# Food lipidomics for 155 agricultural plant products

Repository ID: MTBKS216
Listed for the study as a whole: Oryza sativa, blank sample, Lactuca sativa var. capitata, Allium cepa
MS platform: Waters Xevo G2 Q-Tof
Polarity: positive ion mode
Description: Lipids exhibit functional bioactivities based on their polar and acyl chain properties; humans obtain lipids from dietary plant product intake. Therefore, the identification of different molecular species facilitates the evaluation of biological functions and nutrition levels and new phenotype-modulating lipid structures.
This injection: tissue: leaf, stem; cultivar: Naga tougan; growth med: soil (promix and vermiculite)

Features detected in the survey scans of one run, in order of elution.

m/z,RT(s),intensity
712.4790,731,5.7e2
688.4889,732,6.9e2
871.5799,732,7.0e2
391.2823,732,1.7e3
537.4340,732,3.6e2
690.5225,732,5.3e2
137.1086,732,4.7e2
199.1686,733,5.5e2
961.9754,733,3.4e2
671.4479,733,4.7e2
758.5692,733,3.8e2
695.4706,734,4.2e2
338.3362,734,3.6e2
450.3603,734,5.3e2
892.5288,734,5.1e2
690.4947,734,4.4e2
961.9612,734,4.2e2
129.1016,735,4.8e2
536.4329,735,4.7e2
151.1198,735,3.3e2
111.0944,735,7.9e2
139.1220,735,5.6e2
183.1481,735,7.0e2
893.5332,735,6.6e2
872.5796,735,4.3e2
419.3167,735,3.8e2
142.1254,736,4.5e2
961.9397,736,3.7e2
155.1179,736,7.3e2
111.0900,736,6.9e2
960.9541,736,4.5e2
713.4898,736,4.5e2
712.4997,736,4.5e2
988.9798,736,4.4e2
907.5147,736,3.4e2
167.0338,736,3.3e2
338.3454,737,5.4e2
156.1410,737,4.9e2
903.9064,737,3.3e2
893.5480,737,6.6e2
982.9553,738,7.0e2
139.1215,738,4.5e2
944.9323,738,3.3e2
183.1437,738,7.6e2
690.5083,738,8.1e2
536.4537,738,4.5e2
151.1198,738,3.6e2
114.0921,739,8.4e2
125.1095,739,7.1e2
279.1596,739,4.6e2
427.3751,739,4.4e2
338.3414,739,3.5e2
970.9454,739,5.4e2
137.1077,739,4.7e2
129.1009,739,4.0e2
712.4865,739,5.3e2
893.5186,739,4.1e2
693.4599,739,3.6e2
147.9314,740,1.3e3
893.5340,740,7.2e2
151.1246,740,5.7e2
920.9484,740,3.4e2
190.9582,740,8.5e2
391.2784,741,1.4e3
111.0922,741,1.2e3
219.1744,741,4.7e2
450.3630,741,6.0e2
199.1651,741,4.2e2
392.2889,741,8.0e2
338.3343,741,4.8e2
155.1150,742,6.3e2
688.4932,742,7.6e2
971.9254,742,6.2e2
128.1087,743,1.1e3
301.2185,743,6.4e2
690.4918,743,6.6e2
872.5743,743,6.0e2
714.4940,743,4.0e2
427.3777,744,6.9e2
171.1474,744,3.8e2
139.1240,744,5.9e2
155.1207,744,4.7e2
199.1728,744,4.8e2
139.1186,744,3.2e2
171.1502,744,6.0e2
241.2060,744,3.9e2
712.4952,745,5.2e2
156.1410,745,4.8e2
125.1059,745,8.9e2
714.4782,745,4.0e2
149.0244,746,8.4e2
155.1112,746,5.7e2
142.1231,746,5.1e2
151.1222,746,6.5e2
155.1173,746,6.3e2
871.5742,746,8.5e2
128.1065,746,9.8e2
971.9540,746,5.8e2
894.5298,746,3.9e2
170.1538,746,3.6e2
536.4397,747,4.1e2
693.4478,747,5.2e2
871.5932,747,4.7e2
536.4156,747,3.7e2
118.0869,747,3.4e2
688.4900,747,5.7e2
129.1061,747,3.4e2
972.9531,748,7.0e2
690.5014,748,3.7e2
156.1313,748,3.6e2
450.3506,748,7.2e2
392.2826,748,5.3e2
217.1044,748,3.2e2
895.5374,748,3.4e2
872.5683,749,4.1e2
893.5375,749,5.3e2
892.5380,749,3.6e2
114.0909,750,7.4e2
188.9581,750,1.1e3
893.5522,750,8.2e2
714.5076,750,4.2e2
111.0891,750,9.2e2
129.0957,750,6.1e2
301.2156,750,4.8e2
536.4361,750,4.8e2
190.9573,751,1.2e3
871.5654,751,6.3e2
279.1591,751,3.4e2
170.1288,751,1.4e3
427.3829,751,6.1e2
690.4943,751,5.5e2
450.3483,751,4.7e2
156.1377,752,4.9e2
171.1437,752,5.9e2
695.4508,752,4.4e2
536.4274,752,4.1e2
893.5130,752,5.3e2
118.0844,752,3.7e2
1050.9870,752,5.3e2
691.5076,753,4.0e2
279.1557,753,3.3e2
188.9539,753,8.8e2
158.1499,753,3.7e2
972.9574,753,3.4e2
450.3566,754,5.5e2
183.0970,754,3.7e2
871.5673,754,6.9e2
893.5153,754,5.2e2
717.4520,754,4.7e2
170.1525,754,4.2e2
155.1207,754,3.6e2
894.5399,754,3.6e2
712.4898,754,4.7e2
392.2846,754,4.4e2
151.1215,755,6.5e2
149.0253,755,7.5e2
690.4997,755,8.1e2
171.1487,755,6.7e2
125.1052,755,6.8e2
129.0996,756,3.5e2
279.1614,756,4.0e2
391.2833,757,1.1e3
188.9584,757,9.9e2
111.0915,757,1.2e3
183.1476,757,8.6e2
156.1392,757,4.5e2
151.1244,757,4.2e2
129.1044,758,5.4e2
714.4933,758,3.2e2
691.5037,758,3.9e2
309.2206,758,3.7e2
872.5742,758,3.6e2
177.0569,758,3.4e2
128.1067,759,1.1e3
301.2130,759,4.5e2
392.2922,759,3.4e2
139.1235,759,4.3e2
893.5333,760,4.6e2
118.0846,760,4.1e2
715.5188,760,5.3e2
183.1479,760,9.2e2
149.0213,760,4.0e2
114.0912,761,7.4e2
714.5087,761,4.7e2
716.5213,761,3.4e2
199.1673,761,4.0e2
155.1177,762,7.8e2
142.1245,762,4.9e2
871.5822,762,3.3e2
710.4890,762,4.0e2
207.1554,762,3.6e2
170.1289,762,1.4e3
241.2020,763,5.0e2
689.4950,763,4.3e2
171.1458,764,5.4e2
139.1233,764,3.4e2
688.4692,764,9.7e2
128.1028,764,8.2e2
156.1403,764,4.5e2
711.4718,764,4.9e2
